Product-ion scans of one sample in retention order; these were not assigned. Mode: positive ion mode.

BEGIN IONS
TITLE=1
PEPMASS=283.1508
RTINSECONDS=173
178.121 18
179.130 4
205.130 100
206.134 12
207.970 5
223.092 6
223.149 4
276.105 4
END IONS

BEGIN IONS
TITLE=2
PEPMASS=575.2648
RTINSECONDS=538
398.293 3
458.164 4
459.208 3
460.223 6
460.259 5
461.247 5
473.194 17
474.194 6
487.213 12
487.241 14
487.316 5
488.216 8
488.255 11
489.227 5
489.261 3
499.251 3
506.222 3
515.248 10
516.250 19
517.251 11
531.280 5
575.266 100
END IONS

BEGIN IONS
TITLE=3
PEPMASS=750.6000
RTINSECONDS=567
134.068 4
166.958 4
171.004 3
189.016 7
301.141 14
359.280 4
360.319 10
361.323 4
413.217 8
413.264 100
414.270 32
415.272 18
432.269 5
END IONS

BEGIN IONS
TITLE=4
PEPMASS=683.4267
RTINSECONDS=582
236.163 7
254.126 8
266.079 11
269.085 7
281.094 15
282.093 7
283.101 10
297.178 7
299.103 11
301.113 7
309.088 46
310.092 12
311.098 22
327.096 27
345.108 11
355.089 51
356.093 7
387.117 23
405.128 100
406.128 14
453.822 9
683.424 13
END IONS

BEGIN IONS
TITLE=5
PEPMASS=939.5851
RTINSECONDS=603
234.035 5
335.189 5
415.179 8
416.141 5
416.173 9
471.231 11
527.296 15
528.297 15
538.284 6
561.207 5
563.219 7
611.243 6
640.422 6
641.229 6
676.347 5
693.362 6
750.410 5
751.426 6
806.489 5
843.556 6
937.586 6
939.593 100
END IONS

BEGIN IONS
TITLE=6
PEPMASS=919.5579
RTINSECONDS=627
111.101 67
447.299 49
506.191 46
547.211 42
551.282 44
553.234 63
573.208 68
591.228 42
609.233 49
613.259 70
624.259 63
641.268 79
677.979 47
789.982 82
915.547 75
919.560 100
END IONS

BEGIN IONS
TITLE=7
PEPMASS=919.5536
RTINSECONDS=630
117.091 66
520.253 57
545.212 43
568.218 45
573.221 54
593.234 82
594.255 43
642.229 55
645.227 62
773.412 52
774.425 70
801.474 52
885.512 100
916.537 48
917.515 64
917.562 95
END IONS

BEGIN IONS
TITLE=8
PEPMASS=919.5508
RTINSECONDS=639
131.032 52
378.196 46
532.703 68
560.256 62
565.249 93
593.280 66
608.270 45
640.232 68
643.266 62
661.294 62
662.305 43
677.984 50
791.015 80
843.567 61
860.623 73
884.488 62
901.540 50
916.614 54
917.536 100
END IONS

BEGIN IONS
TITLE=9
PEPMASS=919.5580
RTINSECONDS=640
355.169 75
536.246 74
547.230 64
581.068 81
593.272 100
609.268 79
789.973 47
856.571 60
901.499 51
903.539 53
916.607 81
917.531 70
917.626 83
919.558 92
END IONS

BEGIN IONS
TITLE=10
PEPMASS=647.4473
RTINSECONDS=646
100.874 7
135.075 10
135.126 6
139.075 12
166.061 7
185.077 9
206.039 7
213.074 27
284.813 5
311.170 8
313.331 8
335.219 7
405.182 8
423.197 10
425.220 7
433.744 6
450.130 6
479.253 8
535.329 20
536.323 9
537.344 12
647.449 100
END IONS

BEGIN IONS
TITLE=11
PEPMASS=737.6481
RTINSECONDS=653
133.131 8
150.093 8
189.171 10
216.187 10
233.128 9
234.211 8
262.179 7
269.158 6
280.222 10
290.216 8
308.219 23
327.243 5
423.339 6
438.387 11
500.508 7
551.544 6
570.483 5
733.630 6
734.693 11
735.625 19
737.649 100
END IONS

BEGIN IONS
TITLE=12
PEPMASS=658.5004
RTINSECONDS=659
133.063 7
161.059 20
179.068 32
189.054 15
197.082 12
207.063 37
208.064 7
225.075 100
226.077 9
243.086 19
355.207 22
434.249 11
467.339 22
468.342 7
489.316 20
544.356 8
546.371 28
547.376 16
549.336 12
601.441 14
656.492 25
658.500 68
END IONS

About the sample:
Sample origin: Alcyonacea (coral)
Mass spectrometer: maXis 4G
Preparation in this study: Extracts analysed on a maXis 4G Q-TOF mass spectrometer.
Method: maXis 4G, LC-MS/MS
Material: coral extract
Study: SIO coral
Tags: coral
